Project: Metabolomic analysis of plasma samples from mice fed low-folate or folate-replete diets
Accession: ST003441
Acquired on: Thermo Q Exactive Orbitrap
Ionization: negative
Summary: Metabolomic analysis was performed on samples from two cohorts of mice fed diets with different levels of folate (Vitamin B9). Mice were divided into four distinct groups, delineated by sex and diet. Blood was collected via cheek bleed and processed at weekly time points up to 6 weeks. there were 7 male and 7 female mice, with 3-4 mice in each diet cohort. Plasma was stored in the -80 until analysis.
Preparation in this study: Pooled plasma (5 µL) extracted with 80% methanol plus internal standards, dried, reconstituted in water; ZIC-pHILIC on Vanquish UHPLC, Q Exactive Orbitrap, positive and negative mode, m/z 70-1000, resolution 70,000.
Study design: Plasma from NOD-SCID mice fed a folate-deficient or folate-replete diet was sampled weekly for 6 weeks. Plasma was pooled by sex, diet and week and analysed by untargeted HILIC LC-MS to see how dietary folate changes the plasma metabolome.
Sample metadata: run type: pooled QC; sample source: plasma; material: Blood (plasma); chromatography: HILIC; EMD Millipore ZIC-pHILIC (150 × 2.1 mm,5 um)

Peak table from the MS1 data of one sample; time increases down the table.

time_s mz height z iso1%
375 159.030 3.2e4 - -
375 456.117 2.5e4 - -
375 471.009 2.3e4 - -
375 181.062 2.3e4 - -
376 217.083 5.0e4 - -
376 301.121 3.7e4 - -
376 221.082 2.8e4 - -
376 210.078 2.2e4 - -
377 144.067 5.3e4 - -
377 269.079 4.0e4 - -
377 223.009 3.1e4 - -
377 175.062 2.8e4 - -
377 94.984 2.8e4 - -
378 300.987 4.0e4 - -
378 396.117 3.8e4 - -
378 359.133 3.6e4 - -
378 296.115 3.2e4 - -
378 166.047 2.6e4 - -
378 200.174 2.3e4 - -
379 119.035 2.3e5 - -
379 215.838 1.2e5 - -
379 126.905 1.1e5 - -
379 224.804 5.4e4 - -
379 217.836 5.0e4 - -
379 128.030 4.9e4 - -
379 295.771 4.3e4 - -
379 226.802 4.1e4 - -
379 297.769 3.4e4 - -
379 194.119 2.7e4 - -
379 152.072 2.2e4 - -
381 203.073 5.2e4 - -
381 289.141 4.5e4 - -
381 131.010 3.2e4 - -
381 94.978 3.1e4 - -
381 225.934 3.1e4 - -
381 166.048 2.5e4 - -
381 128.072 2.4e4 - -
381 418.099 2.4e4 - -
382 303.001 1.2e5 - -
382 150.018 1.2e5 - -
382 319.078 8.8e4 - -
382 339.124 7.8e4 - -
382 279.060 7.7e4 - -
382 190.010 4.5e4 - -
382 128.039 3.6e4 - -
382 317.080 3.3e4 - -
382 315.735 2.4e4 - -
382 125.061 2.4e4 - -
382 236.174 2.4e4 - -
383 299.069 8.8e4 - -
383 324.006 7.3e4 - -
383 493.146 4.0e4 - -
383 176.057 2.5e4 - -
383 518.850 2.4e4 - -
383 216.969 2.4e4 - -
384 303.998 9.3e4 - -
384 100.041 4.3e4 - -
384 308.015 3.9e4 - -
384 156.054 3.7e4 - -
384 330.020 2.9e4 - -
384 329.023 2.8e4 - -
384 409.946 2.7e4 - -
384 371.067 2.6e4 - -
384 244.119 2.6e4 - -
384 396.098 2.6e4 - -
384 360.124 2.3e4 - -
385 325.091 6.4e4 - -
385 204.081 6.1e4 - -
385 142.999 5.6e4 - -
385 407.174 4.8e4 - -
385 330.997 3.9e4 - -
385 305.083 3.9e4 - -
385 562.972 3.4e4 - -
385 304.006 3.3e4 - -
385 342.136 2.9e4 - -
385 403.045 2.7e4 - -
385 311.114 2.7e4 - -
385 93.019 2.3e4 - -
387 379.979 2.5e5 1 21
387 354.108 2.3e5 1 15
387 134.049 2.1e5 - -
387 374.117 1.7e5 1 21
387 241.039 1.2e5 - -
387 392.127 1.2e5 1 23
387 162.078 1.2e5 - -
387 142.067 1.1e5 - -
387 455.026 1.1e5 1 25
387 361.968 9.3e4 - -
387 437.016 8.2e4 1 24
387 640.246 6.8e4 1 43
387 380.130 6.1e4 - -
387 188.037 4.7e4 - -
387 399.987 4.6e4 - -
387 655.229 4.4e4 - -
387 376.090 3.9e4 - -
387 320.063 3.8e4 - -
387 218.046 3.3e4 - -
387 153.055 3.2e4 - -
387 399.031 2.9e4 - -
387 306.077 2.9e4 - -
387 412.074 2.9e4 - -
387 129.033 2.9e4 - -
387 253.020 2.9e4 - -
387 185.046 2.7e4 - -
387 140.011 2.4e4 - -
387 467.111 2.3e4 - -
388 328.024 2.0e5 - -
388 265.057 1.9e5 1 13
388 140.987 1.7e5 - -
388 198.865 6.7e4 - -
388 445.129 5.6e4 - -
388 347.003 3.2e4 - -
388 121.041 2.9e4 - -
388 596.123 2.8e4 - -
388 81.046 2.8e4 - -
388 224.093 2.6e4 - -
389 451.137 7.5e4 - -
389 484.994 5.5e4 - -
389 203.091 5.5e4 - -
389 159.093 4.6e4 - -
389 473.119 3.5e4 - -
389 506.976 2.4e4 - -
390 201.114 7.1e4 - -
390 414.109 5.4e4 - -
391 408.091 8.5e4 - -
391 331.030 6.6e4 - -
391 243.018 4.3e4 - -
391 170.083 4.0e4 - -
391 118.041 2.3e4 - -
393 411.091 8.7e4 - -
393 296.764 8.7e4 - -
393 310.097 5.3e4 - -
393 281.032 4.9e4 - -
393 390.951 3.3e4 - -
393 166.047 2.7e4 - -
394 253.050 3.8e4 - -
394 461.161 3.0e4 - -
394 395.870 2.3e4 - -
394 324.073 2.3e4 - -
395 182.013 4.3e4 - -
395 277.932 3.0e4 - -
395 316.111 2.3e4 - -
396 292.768 9.0e4 - -
396 187.867 4.0e4 - -
396 154.051 2.3e4 - -
397 166.062 3.7e4 - -
397 229.156 2.8e4 - -
397 94.984 2.8e4 - -
399 495.120 1.5e5 1 25
399 348.088 1.2e5 1 16
399 467.142 6.2e4 - -
399 474.843 5.3e4 1 37
399 141.003 3.7e4 - -
399 164.036 2.6e4 - -
400 137.941 3.1e4 - -
400 136.041 3.0e4 - -
400 82.030 3.0e4 - -
400 343.993 2.4e4 - -
400 314.730 2.2e4 - -
401 126.020 8.3e4 - -
401 439.016 2.9e4 - -
401 185.057 2.6e4 - -
401 150.068 2.5e4 - -
402 414.877 4.5e4 - -
402 194.058 4.1e4 - -
402 395.973 2.7e4 - -
403 144.031 1.6e5 - -
403 242.079 1.4e5 - -
403 249.008 7.3e4 - -
403 199.098 5.0e4 - -
403 340.105 3.8e4 - -
403 166.047 2.7e4 - -
403 299.914 2.5e4 - -
405 286.913 2.8e4 - -
405 284.025 2.3e4 - -
405 169.062 2.2e4 - -
406 124.986 3.8e4 - -
406 127.052 3.7e4 - -
407 207.831 1.5e5 - -
407 294.766 1.2e5 - -
407 180.053 4.6e4 - -
407 117.056 2.4e4 - -
408 308.078 7.5e4 - -
408 124.995 5.1e4 - -
408 377.935 4.1e4 - -
408 203.068 3.9e4 - -
408 299.990 3.4e4 - -
408 266.039 2.9e4 - -
409 298.957 1.3e5 - -
409 303.120 1.1e5 - -
409 79.957 9.9e4 - -
409 202.969 5.5e4 - -
409 378.931 3.7e4 - -
409 291.008 3.5e4 - -
409 141.067 3.0e4 - -
409 367.152 3.0e4 - -
409 269.213 2.8e4 - -
409 254.907 2.4e4 - -
409 199.062 2.2e4 - -
410 345.013 2.1e5 1 14
410 101.025 1.7e5 - -
410 300.987 1.5e5 - -
410 113.025 1.4e5 - -
410 125.991 9.0e4 - -
410 367.038 6.5e4 - -
410 344.017 5.9e4 - -
410 454.912 5.8e4 - -
410 145.051 5.4e4 - -
410 374.150 4.8e4 - -
410 122.976 4.5e4 - -
410 378.964 4.4e4 - -
410 352.106 3.4e4 - -
410 219.019 2.3e4 - -
410 225.969 2.3e4 - -
410 97.030 2.3e4 - -
412 376.935 2.3e5 - -
412 223.009 1.8e5 - -
412 131.035 7.3e4 - -
412 335.116 6.3e4 - -
412 241.010 5.1e4 - -
412 130.051 4.8e4 - -
412 291.090 4.2e4 - -
412 222.013 4.2e4 - -
412 366.995 4.2e4 - -
412 247.064 3.4e4 - -
412 201.018 3.1e4 - -
412 224.028 2.9e4 - -
412 166.048 2.7e4 - -
412 201.035 2.7e4 - -
412 312.732 2.4e4 - -
412 83.014 2.3e4 - -
413 173.057 1.2e5 - -
413 267.035 9.2e4 - -
413 124.987 7.8e4 - -
413 289.017 7.5e4 - -
413 318.997 5.9e4 - -
413 278.125 4.9e4 - -
413 374.087 4.4e4 - -
413 285.046 4.1e4 - -
413 369.062 3.4e4 - -
413 203.042 2.8e4 - -
413 159.018 2.7e4 - -
413 404.980 2.7e4 - -
413 74.025 2.5e4 - -
413 288.021 2.4e4 - -
414 93.046 1.9e5 - -
414 301.006 1.4e5 - -
414 203.054 5.5e4 - -
414 120.039 5.5e4 - -
414 163.069 5.1e4 - -
414 163.068 3.8e4 - -
414 229.033 3.7e4 - -
414 94.984 3.0e4 - -
414 303.766 2.8e4 - -
415 234.934 9.3e4 - -
415 293.001 2.9e4 - -
416 172.008 7.2e4 - -
416 236.932 6.9e4 - -
416 167.035 6.8e4 - -
416 176.057 2.8e4 - -
416 294.904 2.6e4 - -
416 158.083 2.4e4 - -
418 173.093 4.9e4 - -
418 305.037 2.8e4 - -
418 360.972 2.7e4 - -
419 146.083 2.2e5 - -
419 216.100 1.2e5 - -
419 265.045 1.1e5 - -
419 183.042 3.4e4 - -
419 277.932 2.9e4 - -
419 229.109 2.4e4 - -
420 172.993 3.6e4 - -
420 114.902 3.3e4 - -
420 397.866 2.7e4 - -
421 230.104 6.1e4 - -
421 161.010 4.0e4 - -
421 458.841 3.1e4 - -
422 174.955 2.2e5 - -
422 155.047 2.1e5 1 7
422 221.067 1.4e5 - -
422 320.048 3.8e4 - -
422 376.072 3.3e4 - -
422 136.937 2.8e4 - -
422 395.033 2.2e4 - -
424 156.952 2.8e4 - -
424 180.959 2.4e4 - -
425 358.881 1.2e5 1 21
425 167.054 3.4e4 - -
426 188.940 1.1e5 - -
426 215.068 7.6e4 - -
426 279.907 3.0e4 - -
426 158.046 2.9e4 - -
426 222.915 2.8e4 - -
426 94.984 2.7e4 - -
427 336.870 2.5e4 - -
428 293.115 1.6e5 - -
428 265.093 2.7e4 - -
428 116.067 2.5e4 - -
430 75.009 1.1e5 - -
430 128.072 7.0e4 - -
430 157.026 3.6e4 - -
430 281.113 3.3e4 - -
430 166.047 3.0e4 - -
430 291.037 3.0e4 - -
430 166.049 2.5e4 - -
431 255.172 6.7e4 - -
431 233.078 4.5e4 - -
431 143.047 4.5e4 - -
431 491.992 3.6e4 - -
431 366.036 3.2e4 - -
431 180.034 2.4e4 - -
432 327.160 9.5e4 - -
432 127.077 7.0e4 - -
432 294.118 2.5e4 - -
432 224.093 2.4e4 - -
432 194.069 2.3e4 - -
433 197.082 3.4e4 - -
433 357.885 3.0e4 - -
433 117.069 2.5e4 - -
433 315.073 2.4e4 - -
434 217.109 1.0e5 - -
434 632.176 9.7e4 1 45
434 312.012 9.1e4 - -
434 250.923 6.9e4 - -
434 296.051 3.1e4 - -
434 168.078 3.0e4 - -
434 234.042 2.9e4 - -
434 360.889 2.8e4 - -
434 121.082 2.7e4 - -
434 239.112 2.4e4 - -
435 171.067 1.3e5 - -
435 377.143 5.9e4 - -
435 366.980 5.0e4 - -
435 262.029 3.5e4 - -
435 292.034 2.7e4 - -
435 171.042 2.4e4 - -
435 269.213 2.2e4 - -
437 149.046 2.0e5 - -
437 248.925 9.7e4 - -
437 364.982 8.6e4 - -
437 290.030 5.4e4 - -
437 152.024 5.1e4 - -
437 390.982 4.5e4 - -
437 380.863 4.4e4 - -
437 239.959 3.2e4 - -
437 327.986 2.8e4 - -
437 179.022 2.8e4 - -
437 116.075 2.7e4 - -
437 395.870 2.7e4 - -
438 372.972 1.1e5 - -
438 250.073 7.3e4 - -
438 420.856 3.5e4 - -
438 253.020 2.7e4 - -
438 94.984 2.5e4 - -
438 450.949 2.4e4 - -
439 371.976 2.5e4 - -
440 294.994 5.4e4 - -
440 355.099 5.4e4 - -
441 282.085 2.1e5 1 15
441 206.047 2.0e5 - -
441 103.999 8.0e4 - -
441 370.870 6.9e4 - -
441 184.962 4.5e4 - -
441 398.874 3.8e4 - -
441 436.859 3.1e4 - -
441 172.001 2.7e4 - -
441 138.942 2.6e4 - -
443 204.914 8.2e4 - -
443 319.068 7.6e4 - -
443 253.117 6.8e4 - -
443 181.037 5.3e4 - -
443 304.067 3.4e4 - -
443 390.950 3.3e4 - -
443 199.134 2.4e4 - -
443 216.922 2.3e4 - -
444 377.984 3.3e4 - -
444 165.077 3.3e4 - -
444 299.914 2.7e4 - -
444 364.084 2.4e4 - -
445 404.939 1.4e5 1 20
445 79.957 6.5e4 - -
445 345.024 3.4e4 - -
445 366.081 2.9e4 - -
446 326.962 1.3e5 - -
446 250.037 4.5e4 - -
446 395.091 2.4e4 - -
447 132.067 4.7e4 - -
447 482.917 3.5e4 - -
447 140.011 2.4e4 - -
449 288.022 1.5e5 - -
449 325.145 1.1e5 - -
449 175.073 5.5e4 - -
449 298.094 4.8e4 - -
449 260.013 4.4e4 - -
449 166.047 3.0e4 - -
449 174.978 2.8e4 - -
450 294.036 3.4e4 - -
450 409.064 2.8e4 - -
450 331.159 2.6e4 - -
450 395.967 2.5e4 - -
